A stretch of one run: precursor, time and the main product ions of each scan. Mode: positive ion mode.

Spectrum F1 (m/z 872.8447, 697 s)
**INTENSE [> 20 %]** 226.9509 362.9257 430.9172
**MODERATE [5–20 %]** 158.9629 227.9525 463.1832 498.8626 498.9001 566.8821 735.5818
**FAINT [≤ 5 %]** 135.0048 167.0533 243.9450 270.9731 294.9475 335.2457 336.9319 380.9543 431.8958 448.9534 449.1767 603.1766 702.8294 702.8699 735.5123 802.5976 803.6311 853.6885

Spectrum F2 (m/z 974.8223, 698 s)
**INTENSE [> 20 %]** 226.9502 362.9243 430.9146
**MODERATE [5–20 %]** 158.9687 294.9402 498.9059 566.8617 634.8818
**FAINT [≤ 5 %]** 227.9444 228.9576 363.9268 431.9275

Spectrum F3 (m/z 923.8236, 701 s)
**INTENSE [> 20 %]** 158.9651 226.9507 362.9244
**MODERATE [5–20 %]** 134.9947 227.9500 243.9323 270.9746 294.9344 311.9368 312.0308 312.0522 379.8812 379.9171 430.9130 447.9027 448.0034 472.9215 498.8943 566.8751 922.0186
**FAINT [≤ 5 %]** 311.0074 311.8905 314.0225 318.9909 380.9524 437.1879 516.8861 516.9437

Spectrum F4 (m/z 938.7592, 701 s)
**INTENSE [> 20 %]** 226.9508 362.9154 430.9097
**MODERATE [5–20 %]** 135.0017 158.9626 200.9592 227.9556 243.9402 270.9706 294.9428 430.8693 531.9020
**FAINT [≤ 5 %]** 148.9397 230.9680 256.9178 303.1356 312.0391 324.8773 386.9652 440.0229 465.0067 489.0071 498.8856 556.8571 566.8597 566.8917 634.8404 702.8170

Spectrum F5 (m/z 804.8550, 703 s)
**INTENSE [> 20 %]** 226.9512 294.9427 362.9228 430.8992
**MODERATE [5–20 %]** 158.9696 200.9358 243.9398 270.9734 298.0216 362.8637 363.9422 465.2087 498.9005 566.8587 770.8541 801.6268
**FAINT [≤ 5 %]** 119.9885 120.9912 176.0631 227.9568 312.0162 383.0012 431.9154 634.8271 670.6145 702.8799 735.5906

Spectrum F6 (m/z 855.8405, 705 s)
**INTENSE [> 20 %]** 158.9630 226.9485 243.9449
**MODERATE [5–20 %]** 135.0012 200.9491 243.8971 244.9718 270.9786 294.9422 311.0086 311.9258 312.0373 362.9084 362.9343 379.9107 380.9221 430.9139 446.8897 447.8986 516.9845
**FAINT [≤ 5 %]** 247.1254 309.9813 314.9200 336.9284 442.9294 515.1324 566.8849 821.2110

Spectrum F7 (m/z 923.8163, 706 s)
**INTENSE [> 20 %]** 158.9666 226.9478 447.8945
**MODERATE [5–20 %]** 135.0045 191.0355 200.9515 202.9709 216.9200 227.9520 243.9177 270.9711 294.9377 311.0067 311.9407 312.0365 312.9842 314.9974 362.9103 376.9485 379.9177 380.9391 430.8964 448.9191 448.9543 450.9653 498.9045 583.8606 651.8619

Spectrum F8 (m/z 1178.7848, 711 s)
**INTENSE [> 20 %]** 226.9514 362.9265 430.9140 498.8970 566.8882 634.8752 702.8621
**MODERATE [5–20 %]** 158.9662 294.9410 362.8728 430.7995 566.8158 705.9380 770.8257 770.8792 771.8651 838.7787 838.8478 906.8467 974.8325
**FAINT [≤ 5 %]** 243.9366 462.8859 498.8051 499.9228 702.7864 702.9600 770.7270 904.8790

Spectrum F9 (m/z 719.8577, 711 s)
**INTENSE [> 20 %]** 158.9634 176.0623 226.9502 243.9388 312.0419
**MODERATE [5–20 %]** 107.9351 107.9673 135.0034 172.9777 177.0693 200.9487 243.0188 244.9691 293.9655 294.9190 362.9267 378.8651 379.9173 380.9670 430.9036 446.9779 649.4608

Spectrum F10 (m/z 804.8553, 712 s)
**INTENSE [> 20 %]** 158.9626 226.9494 362.9232 430.9126
**MODERATE [5–20 %]** 226.9090 227.9569 243.9386 270.9929 294.9418 336.9262 498.9097 566.8979 702.8592
**FAINT [≤ 5 %]** 123.0414 167.0253 216.9235 270.9714 311.9237 326.9525 328.9977 362.8667 395.1900 404.9116 430.8595 461.8593 498.8729 528.8559 651.7515

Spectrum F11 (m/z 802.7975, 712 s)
**INTENSE [> 20 %]** 158.9652 226.9506
**MODERATE [5–20 %]** 158.9439 200.9507 227.9619 270.9769 362.9191 392.8800 430.9129
**FAINT [≤ 5 %]** 132.9915 172.9842 191.0301 243.9437 294.8794 294.9305 294.9557 325.2138 460.8675 498.9072 566.8870 634.8831

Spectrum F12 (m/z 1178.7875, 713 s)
**INTENSE [> 20 %]** 226.9492 362.9234 430.9106 498.8990 566.8898 634.8776 702.8722
**MODERATE [5–20 %]** 123.0435 135.0048 158.9591 226.8972 270.9779 294.9162 295.9417 363.9268 430.8046 431.9171 432.8850 499.8348 499.9036 500.9057 566.7733 567.9097 703.8414 770.8610 838.7900 838.8425 906.8359

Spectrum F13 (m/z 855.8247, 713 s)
**INTENSE [> 20 %]** 158.9609 226.9487
**MODERATE [5–20 %]** 134.9981 176.0691 200.9512 218.9250 227.9643 243.9411 294.9290 311.9202 312.0393 314.9963 362.9239 379.9097 380.9513 430.9269 447.8969 498.8954
**FAINT [≤ 5 %]** 243.8825 362.8702 378.8910 416.8734 423.9607 431.8952 582.9968 607.9644

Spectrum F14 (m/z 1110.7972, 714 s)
**INTENSE [> 20 %]** 226.9505 294.9365 362.9203 430.9124 498.9000 566.8831 634.8746
**MODERATE [5–20 %]** 158.9636 162.0511 200.9466 227.9626 431.9240 634.8216 702.8064 702.8696 770.8485 838.8352
**FAINT [≤ 5 %]** 297.9816 329.2411 363.9398 364.9423 500.8786 504.9001 540.9163 566.6772 567.8724 838.7026 974.7806

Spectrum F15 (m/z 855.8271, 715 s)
**INTENSE [> 20 %]** 226.9513 243.9422 362.9175
**MODERATE [5–20 %]** 135.0052 158.9592 162.0430 176.0639 200.9487 214.9951 270.9682 272.0463 294.9423 311.9348 315.0086 336.8825 379.8572 379.8979 379.9205 430.9064 444.9788 447.9036 448.9541 464.8900 498.8872 498.9189 530.8553 582.8593 659.5967

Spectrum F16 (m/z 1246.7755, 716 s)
**INTENSE [> 20 %]** 226.9488 362.9235 430.9084 498.9018 566.8944 634.8778 702.8657 770.8586
**MODERATE [5–20 %]** 158.9656 200.9449 216.9261 226.8965 294.9408 499.8795 566.8185 567.8644 567.8953 608.8774 771.8438 838.8392
**FAINT [≤ 5 %]** 437.1884 502.0079 658.1972 702.5331

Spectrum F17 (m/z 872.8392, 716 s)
**INTENSE [> 20 %]** 226.9504 362.9272 430.9127
**MODERATE [5–20 %]** 158.9529 176.0614 227.9551 228.9508 294.9424 310.9360 363.9304 498.8972 566.7950 566.8898 702.8398 770.7413 770.8503
**FAINT [≤ 5 %]** 295.9350 311.9074 328.2226 406.9480 437.1869 463.2080 515.8873 534.9277 702.8928 740.9329

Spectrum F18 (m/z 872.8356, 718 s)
**INTENSE [> 20 %]** 226.9500 362.9195 430.9138
**MODERATE [5–20 %]** 135.0047 158.9695 226.9052 227.9512 270.9687 294.9443 394.9384 462.9273 465.2157 515.9001 566.8873 634.8820 702.8535
**FAINT [≤ 5 %]** 200.9503 336.9052 430.8107 432.8854 458.9767 498.8939 671.1567 770.8309

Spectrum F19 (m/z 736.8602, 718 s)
**INTENSE [> 20 %]** 226.9504 362.9230
**MODERATE [5–20 %]** 132.9865 158.9618 200.9449 226.8891 227.9535 270.9831 294.9278 326.9512 362.8591 430.8930 430.9255 498.8853 634.8773
**FAINT [≤ 5 %]** 327.9792 358.9474 379.9043 379.9283 531.0202 566.8904

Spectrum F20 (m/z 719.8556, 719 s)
**INTENSE [> 20 %]** 158.9646 226.9517 243.9375
**MODERATE [5–20 %]** 156.9955 175.0281 175.9526 176.0716 244.9780 270.9600 312.0322 362.9241
**FAINT [≤ 5 %]** 142.9858 159.0770 175.9388 177.0374 216.9250 256.9504 294.9339 308.9500 310.9043 315.0128 447.9140

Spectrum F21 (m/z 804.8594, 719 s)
**INTENSE [> 20 %]** 226.9517 362.9317 430.9147
**MODERATE [5–20 %]** 158.9678 159.9670 270.9761 294.9361 498.8960
**FAINT [≤ 5 %]** 137.0699 158.9415 162.0530 227.9625 228.9655 256.9617 264.8969 311.9300 362.8493 363.9224 400.9091 431.9191 437.1888 447.8813 530.8867 550.6389 566.8607 566.8934 737.0167 770.8301

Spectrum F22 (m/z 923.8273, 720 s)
**INTENSE [> 20 %]** 158.9652 226.9510 243.9414 362.9264 447.9073
**MODERATE [5–20 %]** 227.9555 270.9819 294.9368 311.9340 312.0385 312.9748 379.8944 380.9110 430.8492 430.9109 514.8964 515.8899
**FAINT [≤ 5 %]** 175.0382 200.9625 308.8876 314.9914 437.1830 448.9748 463.2095 498.9191 566.8911 634.8371 634.9203

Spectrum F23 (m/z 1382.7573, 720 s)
**INTENSE [> 20 %]** 226.9508 430.9120 498.9066 634.8968 702.8596 770.8398
**MODERATE [5–20 %]** 158.9308 270.9786 362.9057 362.9334 365.1318 566.6325 566.8911 634.6685 634.8558 635.8891 703.8581 771.8600 838.8140 838.8521 839.8480 840.8410 906.8352 974.8273 1042.7944 1043.7358 1110.7943 1279.3931

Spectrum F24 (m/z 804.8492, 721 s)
**INTENSE [> 20 %]** 226.9519 362.9247 430.9134
**MODERATE [5–20 %]** 158.9616 200.9401 227.9625 270.9714 294.9150 294.9398 362.8698 432.9233 447.8969 498.9043 634.8898 770.8291
**FAINT [≤ 5 %]** 243.9472 270.9332 295.9468 394.8651 430.8380 499.8662 566.8760 566.9182 573.9297 641.8523 770.8628

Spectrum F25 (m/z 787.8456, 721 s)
**INTENSE [> 20 %]** 158.9663 226.9532 243.9444
**MODERATE [5–20 %]** 107.9699 135.0076 158.9422 175.9450 176.0676 200.9539 226.9169 242.9427 294.9384 308.9343 311.0076 311.9292 312.0022 312.0385 312.9551 362.9140 362.9369 378.9825 379.9170 381.1796 430.9132 447.8987
**FAINT [≤ 5 %]** 243.8767 311.1356 583.8829

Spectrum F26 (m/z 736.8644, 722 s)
**INTENSE [> 20 %]** 226.9515 362.9218
**MODERATE [5–20 %]** 158.9642 226.9132 227.9546 294.9368 430.8562 430.9021 498.8933 566.8876
**FAINT [≤ 5 %]** 120.9850 200.9498 283.9755 326.9243 364.9224 404.9663 433.9023 568.9103 635.8994

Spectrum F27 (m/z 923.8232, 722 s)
**INTENSE [> 20 %]** 158.9650 226.9519 243.9370 362.9273 430.9065
**MODERATE [5–20 %]** 135.0058 176.0726 177.0700 200.9423 216.9093 227.9587 228.9569 270.9728 294.9401 310.9037 312.0027 312.0428 336.9214 362.8654 404.9131 431.8906 446.9214 447.9141 461.8716 474.9277 515.8424 515.9322 922.0096

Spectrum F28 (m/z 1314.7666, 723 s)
**INTENSE [> 20 %]** 226.9508 362.9302 430.9179 498.8947 566.8976 634.8812 702.8636 770.8657 838.8487
**MODERATE [5–20 %]** 158.9688 270.9586 270.9793 294.8915 420.8716 430.8217 431.9159 499.8896 566.7836 567.8851 568.9306 703.8770 770.7700 771.8613 840.8605 906.8057 906.8403 974.8522 1085.8414

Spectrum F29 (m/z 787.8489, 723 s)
**INTENSE [> 20 %]** 158.9660 226.9522 243.9440 362.9343
**MODERATE [5–20 %]** 135.0079 174.9431 200.9590 203.0040 226.9054 244.9456 244.9788 294.9453 310.9172 311.0074 311.9329 312.0413 336.9458 354.9026 364.9208 378.9242 379.9168 430.9049
**FAINT [≤ 5 %]** 175.9475 176.0541 216.9160 270.9512 349.9703 363.9432

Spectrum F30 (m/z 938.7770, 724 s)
**INTENSE [> 20 %]** 158.9607 226.9531 362.9266 430.9196
**MODERATE [5–20 %]** 200.9550 226.9057 227.9432 243.9434 256.9627 270.9810 294.9331 379.9056 420.8936 430.8753 498.9119 566.8962
**FAINT [≤ 5 %]** 134.9915 182.9417 311.0146 336.9245 362.8452 486.2041 498.8666 568.8818 598.8261 634.8690 702.8744 828.8105

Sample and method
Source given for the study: animalia
Mass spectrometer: maXis
Preparation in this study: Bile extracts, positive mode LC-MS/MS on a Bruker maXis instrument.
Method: positive mode LC-MS/MS, maXis
Material: bile
Data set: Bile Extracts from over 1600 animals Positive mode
